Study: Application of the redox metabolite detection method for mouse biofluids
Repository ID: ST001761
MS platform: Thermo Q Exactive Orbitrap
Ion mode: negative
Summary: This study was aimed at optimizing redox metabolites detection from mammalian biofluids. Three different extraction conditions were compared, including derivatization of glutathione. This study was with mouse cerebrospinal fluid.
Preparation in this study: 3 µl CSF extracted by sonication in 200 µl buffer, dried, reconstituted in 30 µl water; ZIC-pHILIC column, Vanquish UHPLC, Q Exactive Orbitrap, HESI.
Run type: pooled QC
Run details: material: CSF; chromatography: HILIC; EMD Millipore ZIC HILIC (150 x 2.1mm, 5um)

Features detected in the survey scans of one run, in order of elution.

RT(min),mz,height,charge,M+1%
8.56,362.995,7.1e4,-,-
8.56,365.995,5.2e4,-,-
8.56,142.999,6.4e5,-,-
8.56,101.025,4.7e5,-,-
8.56,113.025,2.3e5,-,-
8.56,166.999,1.7e5,-,-
8.56,168.013,1.6e5,-,-
8.56,119.035,1.5e5,-,-
8.56,80.965,1.4e5,-,-
8.56,151.004,1.4e5,-,-
8.56,123.009,8.0e4,-,-
8.56,229.001,7.7e4,-,-
8.56,364.055,4.6e4,-,-
8.56,116.929,4.3e4,-,-
8.58,381.983,1.3e5,1,16
8.59,201.053,3.2e5,-,-
8.59,152.981,1.1e5,-,-
8.59,141.031,6.9e4,-,-
8.59,213.003,6.4e4,-,-
8.59,122.033,4.6e4,-,-
8.59,185.083,4.4e4,-,-
8.61,100.987,1.4e5,-,-
8.61,227.008,6.1e4,-,-
8.61,118.015,5.0e4,-,-
8.61,191.011,4.2e4,-,-
8.63,283.031,8.9e4,-,-
8.64,123.999,6.3e4,-,-
8.64,231.063,5.7e4,-,-
8.64,366.111,4.5e4,-,-
8.64,199.991,4.4e4,-,-
8.64,294.995,3.9e4,-,-
8.66,586.995,9.6e4,-,-
8.66,343.031,5.8e4,-,-
8.66,142.999,6.8e5,1,6
8.66,308.100,5.7e5,1,12
8.66,215.034,4.9e5,-,-
8.66,426.939,4.9e5,-,-
8.66,85.030,4.8e5,-,-
8.66,335.044,3.0e5,1,10
8.66,279.054,2.3e5,-,-
8.66,323.081,2.3e5,1,12
8.66,217.031,1.9e5,-,-
8.66,260.993,1.7e5,-,-
8.66,229.987,1.5e5,-,-
8.66,416.948,1.4e5,-,-
8.66,350.977,1.1e5,-,-
8.66,334.048,1.0e5,-,-
8.66,276.988,9.9e4,-,-
8.66,321.986,8.2e4,-,-
8.66,278.057,6.2e4,-,-
8.66,322.084,5.9e4,-,-
8.66,332.063,5.9e4,1,29
8.66,171.067,5.5e4,-,-
8.66,351.075,5.0e4,-,-
8.66,103.999,4.9e4,-,-
8.66,255.993,3.9e4,-,-
8.69,347.027,4.1e5,1,12
8.69,115.077,4.0e5,-,-
8.69,76.970,3.1e5,-,-
8.69,179.057,3.0e5,-,-
8.69,353.074,9.7e4,-,-
8.69,113.036,5.4e4,-,-
8.69,320.064,4.7e4,-,-
8.69,458.904,4.6e4,-,-
8.69,134.048,4.1e4,-,-
8.69,188.021,3.9e4,-,-
8.69,124.988,3.9e4,-,-
8.69,111.045,3.9e4,-,-
8.71,353.091,2.1e5,-,-
8.71,401.059,1.9e5,-,-
8.71,367.107,1.6e5,1,13
8.71,236.006,1.0e5,-,-
8.72,383.049,6.5e5,1,15
8.72,254.016,4.9e5,1,7
8.72,195.052,3.1e5,-,-
8.72,118.051,1.8e5,-,-
8.72,357.069,1.4e5,1,11
8.72,365.055,1.0e5,1,34
8.72,378.075,8.9e4,-,-
8.72,461.132,8.0e4,1,22
8.72,380.049,6.4e4,-,-
8.72,249.026,5.2e4,-,-
8.72,333.048,4.7e4,-,-
8.72,99.046,4.5e4,-,-
8.72,379.052,4.4e4,-,-
8.72,162.042,4.1e4,-,-
8.72,141.018,3.9e4,-,-
8.72,381.033,3.8e4,-,-
8.73,426.939,6.3e5,1,15
8.73,335.044,5.3e5,-,-
8.73,260.994,3.3e5,1,12
8.73,416.949,2.7e5,-,-
8.73,586.995,2.4e5,-,-
8.73,276.988,2.0e5,-,-
8.73,321.986,1.9e5,-,-
8.73,350.977,1.6e5,-,-
8.73,363.039,1.5e5,-,-
8.73,229.987,1.5e5,-,-
8.73,364.992,1.3e5,-,-
8.73,334.048,1.1e5,-,-
8.73,309.065,9.0e4,-,-
8.73,277.997,8.4e4,-,-
8.73,362.995,7.1e4,-,-
8.73,275.980,7.1e4,-,-
8.73,365.995,6.7e4,-,-
8.73,353.055,6.6e4,-,-
8.73,261.981,6.1e4,-,-
8.73,275.014,5.7e4,-,-
8.73,277.945,5.0e4,-,-
8.73,584.979,4.9e4,-,-
8.73,365.976,4.7e4,-,-
8.74,383.987,5.4e5,1,20
8.74,379.071,3.4e5,1,10
8.74,219.071,3.3e5,-,-
8.74,138.986,2.2e5,-,-
8.74,123.062,1.1e5,-,-
8.74,571.000,1.1e5,-,-
8.74,397.081,8.2e4,-,-
8.74,270.947,7.9e4,-,-
8.74,200.175,7.0e4,-,-
8.74,272.945,7.0e4,-,-
8.74,332.064,6.6e4,-,-
8.74,352.095,6.4e4,-,-
8.74,227.072,5.8e4,-,-
8.74,185.021,5.8e4,-,-
8.74,334.060,5.1e4,-,-
8.74,125.901,4.9e4,-,-
8.74,405.031,4.9e4,-,-
8.74,112.013,4.5e4,-,-
8.74,111.000,4.5e4,-,-
8.74,113.061,4.5e4,-,-
8.74,91.040,4.2e4,-,-
8.74,131.024,4.2e4,-,-
8.74,311.064,4.0e4,-,-
8.74,205.053,3.9e4,-,-
8.74,216.037,3.8e4,-,-
8.76,71.014,3.8e5,-,-
8.76,163.074,3.0e5,-,-
8.76,133.945,4.9e4,-,-
8.76,361.041,4.2e4,-,-
8.79,154.063,2.5e5,-,-
8.79,130.999,7.2e4,-,-
8.79,184.992,7.2e4,-,-
8.79,350.997,3.8e4,-,-
8.79,216.016,3.7e4,-,-
8.81,363.076,2.7e5,1,9
8.81,341.074,2.2e5,-,-
8.81,327.035,1.3e5,-,-
8.81,90.972,1.2e5,-,-
8.81,129.056,1.0e5,-,-
8.81,371.025,1.0e5,-,-
8.81,194.992,8.2e4,-,-
8.81,382.065,6.7e4,-,-
8.81,362.079,6.6e4,-,-
8.81,363.057,5.8e4,-,-
8.81,145.124,5.5e4,-,-
8.81,615.185,5.1e4,1,40
8.81,366.070,4.8e4,-,-
8.81,137.025,4.6e4,-,-
8.81,334.078,4.0e4,-,-
8.83,331.073,9.0e4,-,-
8.84,260.993,6.2e5,1,15
8.84,229.987,5.8e5,-,-
8.84,335.044,5.6e5,-,-
8.84,319.049,4.8e5,1,11
8.84,165.020,4.3e5,-,-
8.84,276.988,3.9e5,-,-
8.84,350.977,3.3e5,-,-
8.84,349.060,3.1e5,1,13
8.84,128.036,2.8e5,-,-
8.84,321.986,2.7e5,-,-
8.84,416.949,2.6e5,-,-
8.84,138.020,2.5e5,-,-
8.84,364.992,2.3e5,-,-
8.84,155.993,2.1e5,-,-
8.84,363.039,1.9e5,-,-
8.84,279.054,1.8e5,-,-
8.84,110.991,1.8e5,-,-
8.84,592.982,1.7e5,-,-
8.84,339.058,1.7e5,1,16
8.84,143.036,1.5e5,-,-
8.84,88.988,1.4e5,-,-
8.84,122.991,1.4e5,-,-
8.84,362.995,1.3e5,-,-
8.84,398.958,1.0e5,-,-
8.84,318.053,9.7e4,-,-
8.84,365.995,9.6e4,-,-
8.84,102.056,9.3e4,-,-
8.84,410.962,9.3e4,-,-
8.84,365.977,8.5e4,-,-
8.84,347.044,8.4e4,-,-
8.84,332.064,8.3e4,-,-
8.84,381.050,8.2e4,-,-
8.84,144.031,8.0e4,-,-
8.84,275.014,7.9e4,-,-
8.84,408.061,7.4e4,-,-
8.84,409.045,7.2e4,-,-
8.84,199.001,6.9e4,-,-
8.84,137.036,5.7e4,-,-
8.84,262.154,5.7e4,-,-
